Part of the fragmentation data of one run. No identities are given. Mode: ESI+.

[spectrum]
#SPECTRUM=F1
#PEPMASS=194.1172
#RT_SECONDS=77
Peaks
picco 194.1196: 100
picco 135.0449: 30
picco 135.0028: 17
picco 148.0397: 16
picco 111.0726: 13
picco 138.0625: 11
picco 158.9173: 10
picco 109.0635: 9
picco 182.9586: 9
picco 150.0892: 7
picco 153.9772: 7
picco 188.9196: 7
picco 119.9401: 7
picco 150.0074: 6
picco 153.0788: 6
picco 172.9764: 6
picco 166.9895: 5

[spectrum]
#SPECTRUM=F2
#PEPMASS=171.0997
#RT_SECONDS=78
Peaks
picco 171.0987: 100
picco 112.0287: 17
picco 85.0289: 15
picco 130.9684: 10
picco 110.0748: 10
picco 149.9338: 10
picco 142.9656: 10
picco 131.0724: 9
picco 128.0216: 8
picco 130.0645: 8
picco 125.9667: 8
picco 135.0464: 7
picco 146.9947: 7
picco 124.0725: 7
picco 131.0312: 7
picco 131.9300: 7
picco 150.0155: 6
picco 129.9625: 6
picco 165.0050: 6

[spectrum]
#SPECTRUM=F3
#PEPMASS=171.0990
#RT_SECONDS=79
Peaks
picco 171.0988: 100
picco 130.0652: 15
picco 125.9859: 12
picco 110.0699: 8
picco 131.0635: 8
picco 84.9573: 7
picco 131.9315: 6
picco 149.9420: 6
picco 111.0719: 6
picco 137.0784: 6
picco 153.0902: 5
picco 128.9353: 5
picco 155.0893: 5
picco 107.0033: 5
picco 108.0506: 5
picco 146.0362: 5
picco 162.0142: 5
picco 152.0577: 4
picco 128.9844: 4
picco 153.9449: 3
picco 146.9975: 3
picco 166.9851: 3
picco 112.0714: 2
picco 137.1336: 2

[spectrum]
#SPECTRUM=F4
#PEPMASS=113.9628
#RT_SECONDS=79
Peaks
picco 113.9628: 100
picco 90.9464: 7
picco 95.0129: 7
picco 95.0830: 6

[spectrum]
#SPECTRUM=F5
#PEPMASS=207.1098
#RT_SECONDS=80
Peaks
picco 207.1119: 100
picco 189.0710: 29
picco 164.0837: 8
picco 147.0602: 7
picco 124.9533: 7
picco 164.9306: 7
picco 119.0203: 7
picco 124.0907: 6
picco 123.0508: 6
picco 136.9545: 5
picco 145.0841: 4
picco 118.9405: 4
picco 140.8965: 3
picco 124.9974: 2

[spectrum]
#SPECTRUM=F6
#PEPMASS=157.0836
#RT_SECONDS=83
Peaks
picco 157.0853: 100
picco 132.0831: 40
picco 93.0471: 16
picco 130.0454: 15
picco 152.9545: 14
picco 110.0485: 13
picco 132.9593: 13
picco 142.0687: 11
picco 106.9896: 9
picco 133.9672: 8
picco 131.0554: 7
picco 124.9901: 6
picco 97.0625: 4

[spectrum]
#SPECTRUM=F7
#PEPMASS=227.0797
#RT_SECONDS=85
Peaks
picco 227.0776: 100
picco 210.0476: 31
picco 143.9557: 20
picco 162.0077: 19
picco 130.0665: 18
picco 84.9606: 18
picco 184.9639: 15
picco 171.1031: 13
picco 163.9410: 12
picco 182.9671: 12
picco 205.1183: 12
picco 215.9496: 12
picco 196.0623: 12
picco 163.0166: 12
picco 143.9972: 11
picco 115.0790: 11
picco 163.1016: 11
picco 187.0205: 11
picco 198.9562: 11
picco 223.0473: 11
picco 161.9915: 11
picco 139.9608: 10
picco 181.9485: 10
picco 183.0605: 10
picco 178.1194: 10
picco 149.9942: 8
picco 225.2771: 5
picco 144.0286: 4

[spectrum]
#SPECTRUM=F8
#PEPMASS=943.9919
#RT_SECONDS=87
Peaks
picco 943.9949: 100
picco 205.1029: 16
picco 557.1476: 14
picco 227.0709: 10
picco 469.1008: 10
picco 673.0306: 10
picco 464.1145: 9
picco 643.1113: 9
picco 644.6493: 9
picco 713.6158: 9
picco 760.8105: 9
picco 170.0555: 9
picco 260.0072: 9
picco 710.6229: 9
picco 386.9756: 9
picco 556.5404: 9
picco 649.0840: 9
picco 374.0356: 8
picco 546.9941: 8
picco 548.6174: 8
picco 703.1429: 8
picco 147.0671: 8
picco 243.0405: 8
picco 352.0196: 8
picco 336.0824: 8
picco 416.9705: 8
picco 479.0224: 8
picco 636.5480: 8

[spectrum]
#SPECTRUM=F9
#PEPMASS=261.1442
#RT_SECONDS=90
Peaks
picco 86.0973: 100
picco 132.1005: 85
picco 261.1457: 81
picco 198.1121: 20
picco 130.0505: 19
picco 146.0612: 15
picco 227.0478: 14
picco 187.0225: 14
picco 173.0496: 12
picco 205.0250: 12
picco 170.1149: 11
picco 177.0089: 11
picco 153.9582: 10
picco 84.0306: 10
picco 191.0385: 10
picco 107.9481: 9
picco 172.0795: 9
picco 162.0590: 9
picco 180.0689: 8
picco 197.1228: 8
picco 221.0986: 8
picco 227.0282: 8
picco 84.9640: 7
picco 230.0544: 7
picco 84.0472: 7
picco 199.1160: 7
picco 206.0469: 7
picco 244.1261: 6

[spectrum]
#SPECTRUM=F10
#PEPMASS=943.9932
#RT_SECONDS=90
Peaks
picco 205.0975: 100
picco 188.0736: 77
picco 943.9857: 54
picco 227.0833: 50
picco 425.1271: 24
picco 188.7814: 23
picco 146.0575: 22
picco 199.0644: 21
picco 558.0338: 21
picco 879.0798: 17
picco 262.1437: 16
picco 297.9507: 16
picco 188.0119: 15
picco 130.0640: 15
picco 377.0315: 15
picco 387.0748: 15
picco 739.1544: 15
picco 247.0583: 14
picco 116.0621: 14
picco 940.0393: 14
picco 728.2149: 13
picco 257.1668: 12
picco 433.1489: 12
picco 496.1151: 12
picco 532.6124: 12
picco 243.0340: 11
picco 539.0689: 11
picco 249.0540: 11

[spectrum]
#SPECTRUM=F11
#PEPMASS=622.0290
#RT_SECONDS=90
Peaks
picco 205.0988: 100
picco 622.0286: 95
picco 188.0706: 51
picco 540.0092: 16
picco 206.0993: 15
picco 146.0598: 15
picco 189.0725: 7
picco 247.9390: 6
picco 393.9719: 6
picco 269.9291: 5
picco 274.9229: 5
picco 351.9564: 5
picco 529.0919: 5
picco 287.9475: 4
picco 148.0649: 4
picco 245.9370: 4
picco 455.9936: 4
picco 246.9188: 4
picco 484.2100: 4
picco 227.9218: 4
picco 268.9299: 4
picco 394.0672: 4
picco 167.9422: 3
picco 159.0883: 3
picco 244.9176: 3
picco 267.9443: 3
picco 401.1022: 3
picco 478.9937: 3

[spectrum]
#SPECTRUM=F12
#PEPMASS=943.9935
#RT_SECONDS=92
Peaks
picco 943.9948: 100
picco 205.0944: 21
picco 249.0640: 15
picco 564.9936: 12
picco 673.5128: 12
picco 328.1594: 10
picco 360.0961: 10
picco 152.0704: 9
picco 188.0746: 9
picco 620.0162: 9
picco 116.0672: 9
picco 180.1016: 8
picco 303.0666: 8
picco 640.6634: 8
picco 918.8554: 8
picco 251.8136: 8
picco 449.0322: 8
picco 175.0293: 7
picco 512.0562: 7
picco 543.2647: 7
picco 556.2242: 7
picco 626.7238: 7
picco 277.0241: 7
picco 660.0985: 7
picco 681.0389: 7
picco 702.1636: 7
picco 330.9271: 7
picco 623.5518: 7

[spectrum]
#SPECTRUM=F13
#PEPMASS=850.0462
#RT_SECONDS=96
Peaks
picco 807.9996: 100
picco 850.0448: 32
picco 809.0286: 17
picco 268.9212: 13
picco 309.9672: 11
picco 203.0526: 10
picco 560.7193: 10
picco 511.0533: 10
picco 705.2087: 9
picco 376.0478: 9
picco 321.0587: 8
picco 840.8437: 8
picco 155.9798: 8
picco 228.9066: 8
picco 245.9445: 8
picco 338.1218: 7
picco 524.5627: 7
picco 652.9331: 7
picco 568.9628: 7
picco 471.4418: 7
picco 298.8954: 7
picco 344.9359: 7
picco 534.5692: 7
picco 171.0785: 6
picco 193.0442: 6
picco 682.2183: 6
picco 112.0365: 6
picco 175.0356: 6

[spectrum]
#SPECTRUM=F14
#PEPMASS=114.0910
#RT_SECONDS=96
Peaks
picco 114.0908: 100
picco 90.9467: 9

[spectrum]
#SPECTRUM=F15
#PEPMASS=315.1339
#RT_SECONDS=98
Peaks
picco 216.1225: 100
picco 227.1189: 98
picco 239.0904: 93
picco 270.1223: 90
picco 257.2562: 86
picco 254.9976: 84
picco 169.0965: 81
picco 200.1061: 73
picco 255.1217: 73
picco 182.0932: 66
picco 256.0985: 66
picco 288.0427: 66
picco 85.0297: 64
picco 216.1022: 61
picco 219.0262: 61
picco 167.0718: 60
picco 201.1014: 59
picco 140.9823: 55
picco 257.1221: 54
picco 251.0432: 51
picco 236.0754: 50
picco 234.0919: 49
picco 238.0486: 49
picco 235.0562: 48
picco 238.0838: 48
picco 283.9726: 48
picco 86.9495: 46
picco 199.1147: 46

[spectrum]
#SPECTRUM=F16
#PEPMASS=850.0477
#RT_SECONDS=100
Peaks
picco 808.0012: 100
picco 809.0013: 21
picco 850.0583: 19
picco 810.0011: 14
picco 319.9378: 14
picco 655.9835: 12
picco 700.1357: 11
picco 309.1285: 11
picco 451.9443: 10
picco 212.9110: 9
picco 177.9841: 9
picco 551.5789: 9
picco 326.0227: 8
picco 522.8823: 8
picco 137.0769: 8
picco 383.7542: 8
picco 336.9600: 7
picco 245.9298: 7
picco 210.9228: 7
picco 563.9551: 6
picco 687.5204: 6
picco 355.9558: 6
picco 676.9977: 6
picco 385.8798: 6
picco 759.9860: 6
picco 807.8208: 6
picco 167.9358: 6
picco 257.9370: 6

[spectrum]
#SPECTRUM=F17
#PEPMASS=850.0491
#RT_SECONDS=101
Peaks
picco 807.9987: 100
picco 228.9120: 18
picco 809.0063: 12
picco 808.0652: 12
picco 209.1264: 10
picco 675.9910: 8
picco 600.7897: 7
picco 225.9373: 7
picco 431.9520: 7
picco 305.9833: 6
picco 248.9988: 6
picco 844.8899: 6
picco 227.0926: 6
picco 534.0833: 6
picco 175.0349: 5
picco 542.8250: 5
picco 800.6591: 5
picco 610.8534: 5
picco 235.9767: 5
picco 376.8418: 5
picco 468.9774: 5
picco 244.0329: 5
picco 314.1541: 5
picco 616.9956: 5
picco 631.4672: 5
picco 234.9635: 5
picco 424.1899: 5
picco 790.6490: 5

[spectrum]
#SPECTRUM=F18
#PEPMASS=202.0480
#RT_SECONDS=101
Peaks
picco 202.0505: 100
picco 159.9697: 29
picco 113.9618: 24
picco 185.9833: 20
picco 178.1081: 17
picco 115.9824: 17
picco 131.9751: 16
picco 141.9653: 15
picco 118.9401: 15
picco 157.0848: 15
picco 106.9433: 14
picco 188.0723: 14
picco 144.9174: 14
picco 162.0048: 14
picco 170.9782: 14
picco 180.9867: 14
picco 155.1051: 13
picco 143.0757: 13
picco 127.0717: 12
picco 185.9647: 11
picco 119.0011: 11
picco 190.9982: 11
picco 133.8456: 7

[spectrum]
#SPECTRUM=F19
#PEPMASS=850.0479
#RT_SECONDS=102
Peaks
picco 808.0041: 100
picco 808.9814: 14
picco 809.0204: 13
picco 319.9251: 10
picco 560.9383: 8
picco 667.5105: 8
picco 850.0461: 8
picco 452.9514: 8
picco 549.9933: 8
picco 819.4410: 8
picco 227.9545: 8
picco 267.0132: 8
picco 256.0250: 7
picco 493.8482: 7
picco 605.0242: 7
picco 173.0903: 7
picco 393.9450: 7
picco 489.0383: 7
picco 786.0397: 7
picco 246.9269: 6
picco 408.1084: 6
picco 279.0422: 6
picco 374.0515: 6
picco 517.5097: 6
picco 212.9154: 6
picco 412.9363: 6
picco 476.4682: 6
picco 676.9758: 6

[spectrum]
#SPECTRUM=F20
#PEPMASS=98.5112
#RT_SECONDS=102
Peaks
picco 96.0075: 100
picco 87.0049: 59
picco 77.9992: 44
picco 96.9913: 19
picco 82.9933: 18

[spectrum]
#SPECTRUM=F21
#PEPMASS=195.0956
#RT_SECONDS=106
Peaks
picco 138.0660: 100
picco 124.1158: 10
picco 180.0573: 8
picco 139.0660: 7
picco 171.0466: 7
picco 141.1360: 6
picco 181.0403: 6
picco 102.9596: 6
picco 133.0282: 6
picco 91.0529: 6
picco 140.0006: 5
picco 154.9914: 5
picco 100.0727: 5
picco 110.0693: 5
picco 181.0757: 5
picco 155.9715: 5
picco 154.0771: 4
picco 177.0721: 4
picco 141.0132: 4
picco 150.0493: 3
picco 122.0664: 3
picco 116.9068: 2
picco 162.0549: 2

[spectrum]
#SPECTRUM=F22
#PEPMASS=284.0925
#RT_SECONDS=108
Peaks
picco 120.0787: 100
picco 195.1112: 69
picco 166.0863: 63
picco 225.0702: 56
picco 91.0509: 43
picco 277.0916: 40
picco 84.9533: 33
picco 167.1192: 32
picco 147.0774: 29
picco 239.0412: 29
picco 95.0847: 26
picco 196.1540: 26
picco 124.0858: 25
picco 206.0768: 24
picco 212.0552: 24
picco 254.1593: 24
picco 172.0896: 23
picco 84.0854: 23
picco 97.9898: 23
picco 241.0511: 23
picco 115.0879: 22
picco 119.0733: 22
picco 124.0076: 22
picco 193.1350: 22
picco 200.0340: 22
picco 166.1359: 22
picco 169.0158: 22
picco 203.0364: 21

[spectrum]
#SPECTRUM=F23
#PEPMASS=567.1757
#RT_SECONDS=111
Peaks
picco 567.1718: 100
picco 277.0873: 60
picco 259.0771: 56
picco 287.0959: 20
picco 260.0759: 13
picco 278.0859: 12
picco 192.0319: 12
picco 344.1290: 11
picco 206.0519: 11
picco 288.1088: 10
picco 210.0423: 10
picco 291.0734: 10
picco 303.0668: 9
picco 524.2020: 9
picco 309.0893: 9
picco 221.0534: 8
picco 401.0370: 7
picco 406.1626: 7
picco 523.1757: 7
picco 124.0065: 7
picco 245.0777: 7
picco 495.5984: 7
picco 533.0248: 6
picco 227.0553: 6
picco 523.5680: 6
picco 481.2058: 6
picco 294.0110: 6
picco 295.1162: 6

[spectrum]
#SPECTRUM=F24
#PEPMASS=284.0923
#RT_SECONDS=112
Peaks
picco 284.0915: 100
picco 225.0713: 85
picco 277.0856: 70
picco 270.0810: 53
picco 91.0519: 52
picco 259.0735: 49
picco 247.2477: 38
picco 192.0850: 30
picco 99.0911: 29
picco 127.0336: 28
picco 169.0558: 26
picco 188.0698: 26
picco 241.1070: 26
picco 123.1155: 25
picco 88.0381: 24
picco 200.0359: 24
picco 159.0389: 21
picco 166.0918: 21
picco 203.0282: 21
picco 76.9224: 20
picco 192.1126: 19
picco 193.1558: 19
picco 194.1261: 19
picco 222.9887: 19
picco 242.0766: 19
picco 184.0968: 19
picco 265.2567: 18
picco 214.0510: 17

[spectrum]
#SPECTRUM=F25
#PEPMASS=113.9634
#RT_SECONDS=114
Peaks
picco 113.9636: 100
picco 97.0964: 16
picco 80.0592: 13
picco 87.0460: 9
picco 78.9467: 8
picco 100.1388: 6
picco 110.9771: 6
picco 100.9434: 5

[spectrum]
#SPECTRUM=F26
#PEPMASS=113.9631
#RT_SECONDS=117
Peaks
picco 113.9628: 100
picco 90.9489: 13
picco 112.0451: 12
picco 97.9901: 9

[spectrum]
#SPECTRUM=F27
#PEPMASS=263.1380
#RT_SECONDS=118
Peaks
picco 263.1404: 100
picco 130.0520: 39
picco 145.0629: 22
picco 250.0298: 20
picco 182.0819: 16
picco 137.0573: 14
picco 105.0545: 13
picco 116.0682: 12
picco 120.0784: 12
picco 146.0671: 12
picco 200.0921: 11
picco 246.0618: 11
picco 246.0444: 10
picco 205.0020: 10
picco 191.0947: 8
picco 141.9776: 7
picco 221.0013: 4

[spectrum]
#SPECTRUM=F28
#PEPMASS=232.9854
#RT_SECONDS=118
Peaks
picco 153.0279: 100
picco 138.9820: 34
picco 156.0197: 21
picco 161.1053: 21
picco 143.9986: 19
picco 119.0897: 19
picco 140.1424: 19
picco 222.0722: 19
picco 126.0893: 18
picco 162.9706: 18
picco 120.9827: 15
picco 149.0176: 14
picco 181.9472: 14
picco 189.1027: 11
picco 128.9492: 8

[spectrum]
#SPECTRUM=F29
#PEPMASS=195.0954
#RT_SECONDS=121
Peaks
picco 195.0976: 100
picco 138.0675: 38
picco 149.1151: 16
picco 95.0864: 15
picco 117.9331: 14
picco 151.0493: 14
picco 177.1223: 12
picco 125.0041: 11
picco 184.9930: 7

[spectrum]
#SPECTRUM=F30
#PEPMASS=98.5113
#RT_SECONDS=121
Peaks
picco 87.0040: 100
picco 98.5115: 61
picco 78.5199: 19
picco 96.0081: 16

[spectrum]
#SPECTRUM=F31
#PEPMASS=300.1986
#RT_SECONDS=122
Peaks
picco 300.2010: 100
picco 216.1241: 34
picco 202.1135: 31
picco 128.1113: 28
picco 123.1196: 24
picco 99.0410: 19
picco 143.0948: 19
picco 227.0836: 19
picco 140.1431: 18
picco 96.0459: 18
picco 166.1107: 17
picco 217.1446: 17
picco 193.1304: 16
picco 216.8961: 16
picco 144.0635: 15
picco 218.0101: 14
picco 239.0502: 14
picco 146.0573: 13
picco 256.0076: 13
picco 75.9010: 13
picco 84.0814: 13
picco 189.0898: 13
picco 209.9624: 13
picco 230.1399: 13
picco 285.1886: 13
picco 256.9529: 13
picco 165.0968: 12
picco 203.1177: 12

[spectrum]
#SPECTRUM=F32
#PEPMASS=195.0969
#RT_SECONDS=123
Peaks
picco 195.0950: 100
picco 138.0637: 21
picco 160.9545: 16
picco 99.0000: 16
picco 135.0409: 16
picco 161.1305: 15
picco 131.9767: 14
picco 165.0518: 11
picco 151.0962: 10
picco 155.0338: 10
picco 117.9978: 10
picco 177.0554: 10
picco 106.9939: 9
picco 118.0428: 9
picco 177.1215: 7

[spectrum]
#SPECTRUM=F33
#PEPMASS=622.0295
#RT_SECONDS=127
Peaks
picco 622.0283: 100
picco 540.0099: 11
picco 413.9765: 5
picco 212.9153: 4
picco 267.9372: 4
picco 331.9528: 4
picco 245.9356: 4
picco 371.9673: 4
picco 393.9674: 3
picco 531.5281: 3
picco 274.9336: 3
picco 475.9973: 3
picco 558.0239: 3
picco 269.9377: 3
picco 455.9869: 3
picco 228.9131: 3
picco 243.9379: 3
picco 247.9328: 3
picco 123.9966: 3
picco 137.0592: 3
picco 477.9881: 3
picco 208.9772: 3
picco 254.9278: 3
picco 520.0020: 2
picco 160.9622: 2
picco 457.9807: 2
picco 291.9370: 2
picco 351.9533: 2

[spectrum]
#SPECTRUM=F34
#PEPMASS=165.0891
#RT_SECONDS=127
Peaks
picco 165.0894: 100
picco 84.9588: 43
picco 122.0216: 35
picco 125.9865: 33
picco 143.9955: 16
picco 123.0748: 13
picco 136.9501: 8
picco 147.1159: 7
picco 162.0100: 5

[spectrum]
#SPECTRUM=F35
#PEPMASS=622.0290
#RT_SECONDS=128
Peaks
picco 622.0316: 100
picco 540.0143: 15
picco 249.9310: 9
picco 204.9733: 8
picco 267.9401: 7
picco 227.9283: 6
picco 290.9288: 6
picco 558.0315: 5
picco 289.9401: 5
picco 393.9652: 5
picco 270.9238: 4
picco 288.9350: 4
picco 415.9715: 4
picco 247.9309: 4
picco 269.9370: 4
picco 336.9466: 3
picco 293.1364: 3
picco 311.9502: 3
picco 520.9087: 3
picco 581.5378: 3
picco 144.9624: 3
picco 274.9281: 3
picco 354.9517: 3
picco 123.9943: 3
picco 229.9182: 3
picco 413.9837: 3
picco 549.0912: 3
picco 146.0958: 3

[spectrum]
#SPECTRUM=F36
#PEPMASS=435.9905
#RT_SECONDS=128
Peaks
picco 434.1728: 100
picco 430.1841: 78
picco 115.0506: 70
picco 405.7159: 67
picco 139.0881: 66
picco 257.1147: 64
picco 353.0359: 64
picco 225.0434: 59
picco 284.1835: 56
picco 213.0503: 55
picco 396.2300: 55
picco 197.0380: 53
picco 358.9004: 53
picco 374.9554: 53
picco 246.9785: 52
picco 330.0744: 52
picco 242.1516: 49
picco 270.1329: 49
picco 395.1663: 49
picco 416.2625: 49
picco 434.1055: 47
picco 160.9977: 45
picco 199.0308: 45
picco 217.0705: 45
picco 255.0735: 45
picco 84.0441: 44
picco 408.9680: 44
picco 417.1945: 44

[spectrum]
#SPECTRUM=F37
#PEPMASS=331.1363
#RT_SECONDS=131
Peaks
picco 331.1347: 100
picco 155.1019: 35
picco 102.0902: 10
picco 156.1095: 9
picco 182.0516: 7
picco 207.8285: 7
picco 300.1120: 6
picco 304.0598: 6
picco 85.0225: 6
picco 127.0724: 6
picco 243.9798: 6
picco 269.9917: 6
picco 262.0952: 5
picco 302.9380: 5
picco 217.0435: 5
picco 94.0391: 5
picco 159.0311: 5
picco 183.0698: 5
picco 192.0643: 5
picco 313.1236: 5
picco 199.0208: 5
picco 271.0468: 5
picco 329.1680: 5
picco 313.1798: 4
picco 263.0209: 4
picco 287.9772: 4
picco 80.9485: 4
picco 96.9864: 4

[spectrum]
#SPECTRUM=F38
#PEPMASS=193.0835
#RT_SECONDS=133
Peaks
picco 135.0444: 100
picco 158.0495: 78
picco 150.0117: 71
picco 134.9408: 61
picco 138.0434: 52
picco 151.0056: 52
picco 84.9580: 46
picco 153.9600: 45
picco 152.0550: 41
picco 175.0905: 37
picco 138.0691: 34
picco 131.0035: 33
picco 108.9880: 28
picco 177.0193: 27
picco 171.0299: 20

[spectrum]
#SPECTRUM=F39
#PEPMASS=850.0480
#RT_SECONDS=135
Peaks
picco 808.0032: 100
picco 809.0024: 29
picco 850.0394: 28
picco 583.9725: 12
picco 175.1133: 11
picco 247.0607: 9
picco 748.0811: 9
picco 677.9802: 9
picco 708.9922: 9
picco 297.9535: 8
picco 491.8559: 8
picco 212.9107: 8
picco 359.9428: 8
picco 847.9385: 8
picco 184.9667: 7
picco 754.3441: 7
picco 807.6709: 7
picco 455.7887: 7
picco 223.9873: 7
picco 280.1690: 7
picco 299.9307: 7
picco 404.9947: 7
picco 183.1444: 7
picco 411.9253: 6
picco 516.2155: 6
picco 326.6557: 6
picco 480.9372: 6
picco 523.3245: 6

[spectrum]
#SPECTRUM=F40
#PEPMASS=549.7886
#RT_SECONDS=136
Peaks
picco 526.9933: 100
picco 110.0699: 49
picco 507.4937: 42
picco 539.6531: 37
picco 525.9979: 34
picco 329.1500: 32
picco 297.9964: 31
picco 146.9794: 30
picco 248.9193: 30
picco 199.0717: 29
picco 217.9208: 29
picco 549.7849: 29
picco 491.7169: 29
picco 314.0678: 28
picco 416.6507: 28
picco 321.9272: 25
picco 526.5052: 25
picco 144.0802: 24
picco 285.1214: 24
picco 115.9583: 23
picco 244.9203: 22
picco 471.4945: 22
picco 336.9028: 21
picco 538.4954: 21
picco 161.0011: 21
picco 227.1537: 20
picco 284.9426: 20
picco 291.9390: 20

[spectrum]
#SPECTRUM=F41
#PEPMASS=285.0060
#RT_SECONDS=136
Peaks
picco 267.9801: 100
picco 225.9677: 44
picco 143.0732: 41
picco 117.0585: 29
picco 223.9704: 29
picco 265.9727: 16
picco 266.9793: 14
picco 268.9803: 11
picco 285.0075: 11
picco 239.0054: 9
picco 127.0738: 8
picco 145.0524: 8
picco 115.0736: 7
picco 249.9678: 7
picco 144.0785: 6
picco 170.0517: 5
picco 209.9716: 5
picco 121.1001: 5
picco 130.0662: 5
picco 237.8887: 5
picco 115.9572: 5
picco 158.0274: 5
picco 115.0593: 5
picco 158.0880: 5
picco 157.0812: 5
picco 211.1091: 5
picco 142.0651: 5
picco 93.0697: 5

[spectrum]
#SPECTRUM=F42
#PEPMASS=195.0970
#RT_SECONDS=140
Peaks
picco 138.0619: 100
picco 192.0658: 93
picco 147.0754: 86
picco 183.0117: 84
picco 149.0070: 74
picco 188.9786: 46
picco 92.9493: 42
picco 126.9490: 40
picco 139.0780: 40
picco 171.0126: 33

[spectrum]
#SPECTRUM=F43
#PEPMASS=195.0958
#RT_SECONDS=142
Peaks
picco 193.1350: 100
picco 136.0403: 96
picco 127.1136: 92
picco 89.0588: 84
picco 138.0677: 80
picco 97.0649: 65
picco 172.9520: 63
picco 172.9882: 61
picco 188.8265: 59
picco 177.0194: 57
picco 137.0592: 53
picco 135.0395: 22

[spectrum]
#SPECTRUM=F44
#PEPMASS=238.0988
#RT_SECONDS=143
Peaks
picco 238.1008: 100
picco 167.0507: 28
picco 131.0725: 21
picco 223.0650: 20
picco 194.0039: 19
picco 233.9798: 19
picco 221.0870: 19
picco 142.0276: 18
picco 158.0074: 18
picco 214.9816: 17
picco 206.0383: 16
picco 166.0425: 16
picco 106.9799: 15
picco 179.0694: 12
picco 179.1132: 11

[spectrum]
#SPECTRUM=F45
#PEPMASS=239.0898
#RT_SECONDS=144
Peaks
picco 239.0882: 100
picco 162.0224: 18
picco 126.9523: 15
picco 199.0255: 14
picco 166.0405: 13
picco 179.1055: 12
picco 184.0488: 11
picco 214.9258: 11
picco 217.0291: 11
picco 139.9624: 8
picco 215.9912: 8
picco 131.0681: 6

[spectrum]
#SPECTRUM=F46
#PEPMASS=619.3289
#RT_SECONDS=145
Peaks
picco 227.9287: 100
picco 619.3380: 100
picco 540.0054: 95
picco 331.9538: 45
picco 351.9551: 45
picco 289.9430: 42
picco 247.9317: 39
picco 477.9858: 37
picco 287.9452: 36
picco 393.9684: 36
picco 141.0673: 35
picco 170.9648: 34
picco 294.9363: 34
picco 357.1554: 33
picco 212.9161: 32
picco 246.9224: 31
picco 270.1066: 31
picco 228.9092: 28
picco 460.2552: 25
picco 558.0195: 25
picco 393.9365: 23
picco 317.9711: 22
picco 556.9587: 22
picco 84.0637: 22
picco 558.9910: 22
picco 224.1036: 21
picco 329.9580: 21
picco 373.9818: 21

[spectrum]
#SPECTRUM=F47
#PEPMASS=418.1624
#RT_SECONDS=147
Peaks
picco 418.1658: 100
picco 168.0578: 48
picco 170.0522: 14
picco 362.0973: 14
picco 210.0664: 11
picco 169.0688: 11
picco 186.0693: 11
picco 116.0585: 9
picco 171.0597: 9
picco 346.0835: 6
picco 326.0781: 6
picco 332.2204: 6
picco 231.1074: 6
picco 228.0592: 6
picco 234.0692: 5
picco 208.9353: 5
picco 283.0102: 5
picco 363.1045: 5
picco 201.0109: 5
picco 130.0890: 5
picco 218.1124: 5
picco 125.0142: 4
picco 130.0489: 4
picco 159.0007: 4
picco 230.9921: 4
picco 182.0569: 4
picco 246.1269: 4
picco 364.1057: 4

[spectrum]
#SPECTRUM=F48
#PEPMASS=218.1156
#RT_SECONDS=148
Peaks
picco 218.1167: 100
picco 101.0590: 17
picco 147.9848: 14
picco 158.9766: 14
picco 195.0702: 14
picco 156.0300: 13
picco 194.1164: 13
picco 213.0355: 12
picco 113.9650: 11
picco 101.9976: 10
picco 213.0122: 10
picco 176.0396: 10
picco 194.0011: 9
picco 159.9577: 9
picco 185.9808: 8
picco 215.0292: 8
picco 129.0509: 8
picco 145.0605: 7
picco 166.9296: 7
picco 154.0013: 6
picco 136.9636: 6
picco 177.1799: 5
picco 187.0148: 3

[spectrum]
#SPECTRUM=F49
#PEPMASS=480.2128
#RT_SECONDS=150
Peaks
picco 480.2131: 100
picco 285.1221: 20
picco 203.0697: 19
picco 194.0811: 16
picco 200.0897: 13
picco 357.1550: 13
picco 286.1283: 12
picco 287.1166: 12
picco 197.0790: 11
picco 141.0137: 11
picco 98.9739: 10
picco 343.0574: 10
picco 364.0697: 10
picco 460.0800: 10
picco 316.1321: 10
picco 180.0711: 9
picco 321.0592: 9
picco 344.1701: 9
picco 403.1797: 9
picco 135.0908: 9
picco 213.1052: 9
picco 301.1468: 9
picco 104.0536: 9
picco 115.0547: 9
picco 315.1321: 9
picco 399.1718: 9
picco 186.9438: 8
picco 347.0411: 8

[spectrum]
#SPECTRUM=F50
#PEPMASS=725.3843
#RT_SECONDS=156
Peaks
picco 725.3860: 100
picco 645.3647: 19
picco 646.3618: 13
picco 159.0933: 12
picco 201.1248: 12
picco 323.1819: 11
picco 467.0461: 11
picco 660.3771: 11
picco 259.1669: 11
picco 524.7590: 11
picco 111.0777: 10
picco 159.0599: 10
picco 375.1637: 10
picco 166.0605: 10
picco 306.0754: 10
picco 480.7450: 10
picco 201.0998: 10
picco 320.1719: 10
picco 395.2107: 10
picco 531.1007: 9
picco 567.3516: 9
picco 723.6653: 9
picco 644.3860: 9
picco 202.1273: 9
picco 287.1354: 9
picco 582.1238: 9
picco 589.3008: 9
picco 285.1481: 8

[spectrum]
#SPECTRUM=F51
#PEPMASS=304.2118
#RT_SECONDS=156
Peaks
picco 245.1403: 100
picco 115.0540: 52
picco 85.0255: 46
picco 246.1348: 44
picco 261.0113: 36
picco 176.1074: 31
picco 135.0027: 28
picco 223.0130: 28
picco 117.0683: 26
picco 84.0901: 25
picco 211.8692: 25
picco 131.0025: 24
picco 257.1613: 24
picco 294.9822: 23
picco 86.0313: 23
picco 97.0991: 23
picco 215.0251: 23
picco 133.1026: 21
picco 148.9351: 21
picco 161.0983: 20
picco 170.0403: 20
picco 227.1179: 20
picco 282.0780: 19
picco 143.8287: 17
picco 191.0792: 16
picco 249.1118: 16
picco 284.2717: 10

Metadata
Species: Homo sapiens
MS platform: maXis 4G
Preparation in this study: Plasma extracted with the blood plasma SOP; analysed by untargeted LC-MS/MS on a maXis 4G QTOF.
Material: blood plasma
Clinical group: liver cirrhosis
Dataset: Nobel twin study blood plasma
